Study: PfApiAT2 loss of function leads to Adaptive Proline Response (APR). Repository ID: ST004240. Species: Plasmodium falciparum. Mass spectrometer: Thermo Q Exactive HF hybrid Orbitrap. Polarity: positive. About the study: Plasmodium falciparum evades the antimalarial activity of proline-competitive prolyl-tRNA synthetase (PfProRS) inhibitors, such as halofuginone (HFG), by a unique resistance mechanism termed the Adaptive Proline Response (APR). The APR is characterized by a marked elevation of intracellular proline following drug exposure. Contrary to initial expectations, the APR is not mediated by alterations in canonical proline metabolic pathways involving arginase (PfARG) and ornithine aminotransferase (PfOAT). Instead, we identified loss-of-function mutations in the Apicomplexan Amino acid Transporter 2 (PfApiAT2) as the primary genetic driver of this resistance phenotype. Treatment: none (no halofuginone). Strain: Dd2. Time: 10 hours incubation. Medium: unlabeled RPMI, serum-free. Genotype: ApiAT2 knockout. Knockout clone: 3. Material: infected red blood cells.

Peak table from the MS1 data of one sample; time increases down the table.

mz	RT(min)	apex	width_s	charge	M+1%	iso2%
452.394	2.07	5.2e5	2	-	-	-
111.081	2.07	5.1e5	8	-	-	-
377.170	2.07	5.1e5	2	-	-	-
235.154	2.07	5.0e5	2	-	-	-
391.149	2.07	5.0e5	2	-	-	-
253.179	2.07	4.9e5	5	-	-	-
119.086	2.07	4.9e5	2	-	-	-
107.086	2.07	4.8e5	2	-	-	-
181.159	2.07	4.7e5	2	-	-	-
482.405	2.07	4.7e5	2	-	-	-
590.426	2.07	4.6e5	1	-	-	-
329.149	2.07	4.6e5	2	-	-	-
169.122	2.07	4.5e5	2	-	-	-
215.164	2.07	4.4e5	2	-	-	-
385.346	2.07	4.3e5	3	1	27	-
245.138	2.07	4.3e5	2	-	-	-
272.221	2.07	4.3e5	2	-	-	-
230.175	2.07	4.2e5	2	-	-	-
123.117	2.07	4.1e5	3	-	-	-
209.117	2.07	4.0e5	5	-	-	-
496.421	2.07	4.0e5	2	-	-	-
125.096	2.07	3.9e5	6	-	-	-
331.128	2.07	3.9e5	3	-	-	-
340.046	2.07	3.9e5	1	-	-	-
235.169	2.07	3.9e5	5	-	-	-
81.070	2.07	3.8e5	2	-	-	-
154.086	2.07	3.8e5	2	-	-	-
135.117	2.07	3.8e5	2	-	-	-
283.107	2.07	3.8e5	2	-	-	-
147.117	2.07	3.8e5	3	-	-	-
129.091	2.07	3.8e5	2	-	-	-
152.070	2.07	3.7e5	5	-	-	-
294.242	2.07	3.7e5	2	-	-	-
149.132	2.07	3.6e5	2	-	-	-
183.138	2.07	3.6e5	3	-	-	-
526.431	2.07	3.6e5	2	-	-	-
109.065	2.07	3.6e5	5	-	-	-
353.047	2.07	3.5e5	1	-	-	-
127.075	2.07	3.5e5	7	-	-	-
229.193	2.07	3.4e5	2	-	-	-
139.111	2.07	3.4e5	7	-	-	-
216.159	2.07	3.3e5	2	-	-	-
208.169	2.07	3.2e5	2	-	-	-
197.117	2.07	3.0e5	6	-	-	-
313.118	2.07	2.9e5	2	-	-	-
207.138	2.07	2.9e5	6	-	-	-
249.148	2.07	2.9e5	5	-	-	-
424.326	2.07	2.9e5	2	-	-	-
342.299	2.07	2.8e5	2	-	-	-
237.148	2.07	2.7e5	7	-	-	-
241.143	2.07	2.6e5	5	-	-	-
344.315	2.07	2.6e5	2	-	-	-
165.164	2.07	2.6e5	2	-	-	-
97.101	2.07	2.6e5	3	-	-	-
184.169	2.07	2.6e5	2	-	-	-
105.070	2.07	2.5e5	2	-	-	-
528.234	2.07	2.5e5	2	-	-	-
265.143	2.07	2.5e5	6	-	-	-
269.174	2.07	2.5e5	15	-	-	-
253.143	2.07	2.4e5	6	-	-	-
526.218	2.07	2.4e5	2	-	-	-
282.205	2.07	2.4e5	2	-	-	-
73.065	2.07	2.4e5	11	-	-	-
307.190	2.07	2.4e5	1	-	-	-
493.388	2.07	2.4e5	2	-	-	-
266.211	2.07	2.3e5	1	-	-	-
180.175	2.07	2.3e5	2	-	-	-
199.169	2.07	2.3e5	2	-	-	-
540.447	2.07	2.3e5	2	-	-	-
230.102	2.07	2.3e5	2	-	-	-
573.487	2.07	2.2e5	2	-	-	-
279.093	2.07	2.2e5	2	-	-	-
317.112	2.07	2.2e5	1	-	-	-
269.138	2.07	2.2e5	3	-	-	-
351.216	2.07	2.2e5	2	-	-	-
640.535	2.07	2.2e5	2	-	-	-
373.139	2.07	2.1e5	2	-	-	-
570.456	2.07	2.1e5	1	-	-	-
239.164	2.07	2.1e5	7	-	-	-
552.483	2.07	2.1e5	2	-	-	-
137.132	2.07	2.1e5	2	-	-	-
601.519	2.07	1.4e6	2	1	46	-
313.273	2.07	1.1e6	3	-	-	-
577.518	2.07	8.8e5	3	1	42	-
599.503	2.07	8.2e5	2	1	49	-
625.518	2.07	5.4e5	2	1	59	-
107.070	2.07	4.9e5	3	-	-	-
227.212	2.07	4.9e5	2	-	-	-
627.534	2.07	4.1e5	2	1	48	-
401.341	2.07	4.1e5	2	-	-	-
700.571	2.07	3.9e5	2	1	38	-
170.117	2.07	3.5e5	3	-	-	-
210.185	2.07	3.3e5	2	-	-	-
360.060	2.07	2.9e5	2	-	-	-
85.065	2.07	2.9e5	3	-	-	-
467.373	2.07	2.8e5	2	-	-	-
407.336	2.07	2.3e5	2	-	-	-
597.487	2.07	2.3e5	2	-	-	-
682.561	2.07	2.2e5	1	-	-	-
186.211	2.07	2.2e5	3	-	-	-
245.174	2.08	2.3e5	2	-	-	-
217.088	2.08	2.2e5	13	-	-	-
638.571	2.08	1.2e6	4	1	34	-
760.583	2.08	1.1e6	2	-	-	-
184.073	2.08	1.0e6	1	-	-	-
612.555	2.08	9.7e5	5	1	39	-
640.587	2.08	9.0e5	3	1	47	-
729.172	2.08	6.8e5	3	-	-	-
788.614	2.08	6.5e5	1	-	-	-
341.304	2.08	6.3e5	4	1	25	-
605.550	2.08	4.7e5	4	1	62	-
660.555	2.08	4.6e5	2	-	-	-
634.539	2.08	4.2e5	3	-	-	-
520.509	2.08	3.6e5	2	-	-	-
337.273	2.08	3.4e5	3	-	-	-
662.571	2.08	3.4e5	3	-	-	-
74.096	2.09	6.1e5	15	-	-	-
636.555	2.09	6.0e5	4	1	51	-
637.304	2.09	4.5e5	3	1	49	-
610.539	2.09	4.1e5	3	-	-	-
314.277	2.09	2.4e5	2	-	-	-
430.261	2.09	2.2e5	3	-	-	-
284.331	2.09	1.2e6	9	1	23	-
118.065	2.09	8.9e5	5	-	-	-
730.166	2.09	6.9e5	3	1	49	-
692.191	2.09	2.8e5	2	1	51	-
214.099	2.09	2.2e5	9	-	-	-
334.293	2.10	5.3e5	7	-	-	-
647.194	2.10	3.8e5	3	2	85	-
187.218	2.10	2.5e5	3	-	-	-
230.140	2.10	1.0e6	11	1	16	-
74.096	2.10	6.6e5	4	-	-	-
83.060	2.10	4.9e5	5	-	-	-
334.283	2.10	2.1e5	8	-	-	-
550.628	2.11	4.2e5	6	1	36	-
186.213	2.11	4.3e5	4	-	-	-
146.081	2.11	3.5e5	18	-	-	-
214.079	2.11	3.0e5	8	-	-	-
673.695	2.12	2.3e5	4	2	84	-
118.065	2.14	8.6e5	4	1	12	-
669.179	2.14	5.6e5	1	1	51	32
203.220	2.14	5.2e5	7	-	-	-
147.076	2.14	2.9e5	14	-	-	-
336.052	2.14	2.3e5	7	-	-	-
166.097	2.14	3.2e5	43	-	-	-
202.038	2.14	2.6e5	12	-	-	-
80.948	2.16	4.4e5	12	-	-	-
446.053	2.16	3.1e5	11	-	-	-
214.100	2.17	2.4e5	15	-	-	-
160.023	2.17	2.4e5	13	-	-	-
187.218	2.18	3.4e5	5	-	-	-
227.033	2.18	2.9e5	12	-	-	-
83.576	2.18	2.2e5	8	-	-	-
108.081	2.18	5.9e5	12	-	-	-
444.056	2.19	2.4e5	10	-	-	-
269.976	2.20	2.1e5	12	-	-	-
74.096	2.20	7.1e5	2	-	-	-
164.092	2.20	2.5e5	44	-	-	-
462.349	2.22	2.2e5	12	1	38	-
74.096	2.25	8.7e5	2	-	-	-
74.096	2.27	8.4e5	1	-	-	-
265.003	2.27	1.4e6	36	-	-	-
100.076	2.28	3.4e5	35	-	-	-
74.096	2.33	8.5e5	5	-	-	-
118.065	2.33	5.1e5	2	-	-	-
488.300	2.35	5.4e5	9	-	-	-
532.355	2.35	4.8e5	6	1	42	8
158.154	2.36	3.0e5	15	-	-	-
336.326	2.36	3.2e5	16	1	28	-
352.320	2.38	2.3e5	18	1	29	-
256.227	2.39	3.6e5	8	1	17	-
315.133	2.39	3.2e5	11	1	21	-
211.169	2.41	1.1e6	6	1	16	-
250.177	2.41	2.4e5	5	-	-	-
193.159	2.42	1.1e6	5	-	-	-
74.096	2.42	7.8e5	2	-	-	-
175.148	2.42	5.5e5	5	-	-	-
197.153	2.42	4.7e5	5	1	11	-
179.143	2.42	3.6e5	5	1	14	-
185.114	2.43	2.4e5	2	-	-	-
244.190	2.44	1.6e6	4	1	15	-
207.159	2.44	9.5e5	8	-	-	-
74.096	2.44	8.0e5	3	1	7	-
200.164	2.44	5.9e5	5	1	15	-
73.065	2.44	2.2e5	10	-	-	-
212.164	2.45	4.7e5	8	1	17	-
118.065	2.45	5.4e5	8	-	-	-
333.144	2.45	4.5e5	13	1	23	-
301.118	2.46	1.2e6	14	1	18	-
186.149	2.46	2.2e5	8	-	-	-
424.362	2.46	2.1e5	7	1	32	-
130.159	2.47	7.5e5	10	-	-	-
242.211	2.47	3.0e5	11	1	21	-
198.149	2.48	2.1e5	10	-	-	-
674.134	2.52	2.1e5	8	-	-	-
653.154	2.53	3.4e5	7	-	-	-
74.096	2.53	6.6e5	2	1	6	-
185.114	2.54	2.9e5	1	-	-	-
705.136	2.54	2.1e5	13	-	-	-
653.140	2.56	2.3e5	15	-	-	-
172.133	2.57	5.2e5	13	-	-	-
155.106	2.57	3.7e5	20	-	-	-
650.136	2.57	5.5e5	13	-	-	-
686.113	2.58	2.2e5	14	-	-	-
74.096	2.60	6.6e5	2	-	-	-
703.139	2.60	2.9e5	14	-	-	-
123.081	2.61	4.5e5	11	-	-	-
216.195	2.63	9.2e5	12	1	14	-
74.096	2.63	6.2e5	2	-	-	-
630.192	2.64	3.8e5	9	1	40	-
118.065	2.65	5.4e5	5	-	-	-
127.050	2.66	4.7e5	16	-	-	-
361.139	2.66	4.2e5	19	-	-	-
170.117	2.69	2.8e5	15	-	-	-
193.143	2.70	2.9e5	13	-	-	-
251.185	2.70	9.5e5	15	1	16	-
130.159	2.70	8.7e5	14	-	-	-
108.081	2.70	8.1e5	20	-	-	-
74.096	2.70	6.4e5	4	-	-	-
186.213	2.70	3.0e5	7	-	-	-
186.213	2.70	2.5e5	9	-	-	-
113.035	2.70	2.4e5	11	-	-	-
273.167	2.70	2.2e5	14	-	-	-
647.194	2.72	2.4e5	10	-	-	-
355.063	2.75	5.0e5	11	1	21	6
309.227	2.75	2.4e5	17	-	-	-
186.230	2.75	2.4e5	13	-	-	-
666.131	2.76	3.8e5	9	-	-	-
185.114	2.77	2.5e5	2	-	-	-
74.351	2.79	3.4e5	1	-	-	-
670.146	2.79	2.4e5	2	-	-	-
72.460	2.79	2.3e5	2	-	-	-
676.131	2.79	3.5e5	8	1	40	-
74.463	2.79	3.3e5	2	-	-	-
674.133	2.80	1.0e6	15	1	36	-
697.209	2.80	6.3e5	9	1	43	34
72.460	2.80	3.6e5	1	-	-	-
74.574	2.81	3.7e5	3	-	-	-
72.460	2.83	3.8e5	1	-	-	-
74.096	2.83	3.3e5	3	-	-	-
74.351	2.83	5.6e5	9	-	-	-
74.463	2.83	5.5e5	3	-	-	-
123.081	2.83	3.1e5	7	-	-	-
74.352	2.85	1.6e6	6	-	-	-
74.463	2.85	5.5e5	4	-	-	-
616.156	2.88	1.1e6	2	-	-	-
72.460	2.89	3.8e5	3	-	-	-
690.106	2.89	2.6e5	2	-	-	-
185.115	2.89	2.1e5	2	-	-	-
149.023	2.91	2.6e5	55	-	-	-
74.463	2.92	5.2e5	1	-	-	-
74.574	2.92	4.4e5	7	-	-	-
74.096	2.92	3.0e5	2	-	-	-
656.156	2.92	2.8e5	19	-	-	-
657.202	2.93	8.2e5	11	1	52	-
650.157	2.93	7.2e5	18	-	-	-
118.065	2.93	6.4e5	19	-	-	-
665.168	2.93	5.3e5	11	-	-	-
72.460	2.93	5.1e5	3	-	-	-
123.081	2.93	4.4e5	5	-	-	-
617.158	2.93	4.0e5	5	-	-	-
700.136	2.93	3.8e5	15	1	52	28
648.166	2.93	3.0e5	15	-	-	-
154.042	2.93	2.8e5	19	-	-	-
649.172	2.93	2.6e5	6	1	18	-
619.161	2.93	2.6e5	7	-	-	-
74.685	2.93	2.2e5	5	-	-	-
334.302	2.93	2.2e5	6	-	-	-
557.157	2.93	2.2e5	7	-	-	-
74.574	2.94	5.6e5	8	-	-	-
684.141	2.94	3.8e5	11	1	52	39
74.096	2.95	3.0e5	1	-	-	-
185.115	2.95	2.1e5	2	-	-	-
690.106	2.95	2.3e5	2	-	-	-
74.463	2.96	5.0e5	3	-	-	-
72.460	2.96	4.0e5	4	-	-	-
611.248	2.96	3.8e5	11	1	38	-
670.148	2.97	3.9e5	18	-	-	-
98.512	2.97	3.4e5	4	-	-	-
74.352	2.98	1.5e6	4	-	-	-
669.155	2.98	8.7e5	5	-	-	-
74.096	2.98	3.2e5	2	-	-	-
668.146	3.02	1.5e6	24	-	-	-
74.352	3.02	1.4e6	2	-	-	-
123.081	3.02	3.5e5	8	-	-	-
74.463	3.03	4.7e5	2	-	-	-
686.176	3.06	3.2e5	12	-	-	-
669.238	3.06	2.4e5	22	1	35	-
108.081	3.08	8.9e5	8	-	-	-
687.170	3.08	2.5e5	14	-	-	-
669.133	3.09	2.5e5	17	-	-	-
165.112	3.10	2.1e5	15	-	-	-
74.096	3.10	4.9e5	6	-	-	-
686.113	3.10	3.0e5	10	-	-	-
667.139	3.11	1.2e6	22	-	-	-
130.159	3.11	7.8e5	6	-	-	-
703.139	3.11	5.5e5	9	1	41	57
74.463	3.11	3.7e5	1	-	-	-
184.985	3.11	2.6e5	27	-	-	-
74.352	3.11	9.0e5	4	-	-	-
504.323	3.11	2.1e5	6	-	-	-
113.035	3.12	8.4e5	3	-	-	-
631.161	3.12	3.4e5	22	-	-	-
650.135	3.13	7.7e5	9	-	-	-
74.463	3.13	2.7e5	5	-	-	-
74.096	3.13	4.6e5	1	-	-	-
666.130	3.13	4.4e5	19	-	-	-
185.115	3.13	3.0e5	1	-	-	-
113.035	3.14	1.0e6	1	-	-	-
186.213	3.15	2.5e5	7	-	-	-
120.045	3.16	2.7e5	8	-	-	-
127.050	3.16	5.5e5	9	1	8	-
185.115	3.16	4.6e5	1	-	-	-
267.097	3.16	3.8e5	9	-	-	-
74.096	3.18	5.7e5	3	-	-	-
185.115	3.18	4.7e5	1	-	-	-
172.956	3.19	2.4e5	30	-	-	-
98.512	3.20	2.8e5	14	-	-	-
192.051	3.20	4.7e5	13	-	-	-
130.159	3.21	9.3e5	5	-	-	-
74.096	3.21	5.2e5	1	-	-	-
186.230	3.22	2.9e5	14	-	-	-
185.115	3.22	2.1e5	2	-	-	-
108.081	3.26	1.3e6	2	-	-	-
130.159	3.26	1.0e6	2	-	-	-
74.096	3.26	5.9e5	5	-	-	-
186.213	3.26	3.4e5	11	-	-	-
675.197	3.26	3.0e5	27	-	-	-
108.081	3.27	1.3e6	2	-	-	-
130.159	3.28	1.1e6	1	-	-	-
673.695	3.29	8.0e5	30	-	-	-
118.065	3.29	5.9e5	24	-	-	-
223.988	3.29	2.4e5	40	-	-	-
130.159	3.30	1.1e6	4	-	-	-
212.164	3.30	6.1e5	23	-	-	-
74.096	3.30	5.5e5	2	-	-	-
123.081	3.30	4.2e5	18	-	-	-
186.213	3.30	3.9e5	7	-	-	-
245.076	3.30	3.2e5	14	1	15	-
220.118	3.31	5.6e5	17	1	13	-
674.696	3.31	5.1e5	30	1	25	-
669.151	3.31	2.7e5	12	-	-	-
144.982	3.31	4.3e5	1	-	-	-
130.159	3.35	1.3e6	1	-	-	-
347.123	3.36	9.2e5	16	-	-	-
74.096	3.36	5.7e5	3	1	6	-
186.230	3.36	3.6e5	6	-	-	-
674.197	3.39	6.5e5	31	-	-	-
185.115	3.39	2.7e5	1	-	-	-
685.173	3.40	1.5e6	14	1	46	37
186.213	3.40	3.9e5	11	-	-	-
356.066	3.40	3.7e5	24	-	-	-
670.145	3.40	2.5e5	17	-	-	-
74.096	3.42	6.1e5	6	-	-	-
123.081	3.43	4.1e5	2	-	-	-
185.115	3.43	2.2e5	2	-	-	-
108.081	3.46	1.6e6	5	-	-	-
108.081	3.48	1.6e6	1	-	-	-
647.696	3.50	4.1e5	36	-	-	-
208.064	3.50	3.1e5	17	-	-	-
144.065	3.50	2.1e5	17	-	-	-
130.159	3.53	1.4e6	5	-	-	-
74.096	3.53	5.8e5	4	-	-	-
80.049	3.53	4.5e5	2	-	-	-
186.213	3.55	4.1e5	13	-	-	-
185.115	3.55	2.2e5	2	-	-	-
186.228	3.57	3.0e5	2	-	-	-
647.194	3.58	4.9e5	28	-	-	-
186.230	3.58	4.3e5	8	-	-	-
186.214	3.59	4.9e5	9	-	-	-
214.080	3.59	2.3e5	22	-	-	-
187.218	3.60	2.2e5	6	-	-	-
130.159	3.61	1.4e6	2	-	-	-
147.076	3.62	2.1e5	16	-	-	-
731.179	3.63	1.2e6	10	1	42	35
714.152	3.63	3.2e5	12	-	-	-
123.081	3.64	4.0e5	13	-	-	-
680.181	3.64	2.3e5	13	1	60	-
214.080	3.65	2.1e5	42	-	-	-
114.092	3.66	1.5e6	5	-	-	-
74.096	3.66	6.4e5	10	-	-	-
100.076	3.67	5.8e5	3	-	-	-
679.178	3.67	9.4e5	11	-	-	-
118.065	3.67	6.6e5	25	-	-	-
187.218	3.71	2.9e5	2	-	-	-
186.213	3.71	6.7e5	11	-	-	-
186.230	3.72	4.9e5	11	-	-	-
640.688	3.73	2.7e5	17	-	-	-
640.186	3.74	3.1e5	19	-	-	-
185.115	3.74	2.3e5	1	-	-	-
74.096	3.75	5.8e5	2	-	-	-
667.689	3.75	3.2e5	19	-	-	-
100.076	3.75	1.5e6	11	-	-	-
187.218	3.75	2.9e5	3	-	-	-
170.081	3.76	2.5e5	17	-	-	-
265.003	3.76	7.5e5	74	-	-	-
666.688	3.76	4.3e5	21	-	-	-
124.039	3.78	9.3e5	10	-	-	-
186.230	3.78	5.8e5	6	-	-	-
74.096	3.78	5.6e5	2	-	-	-
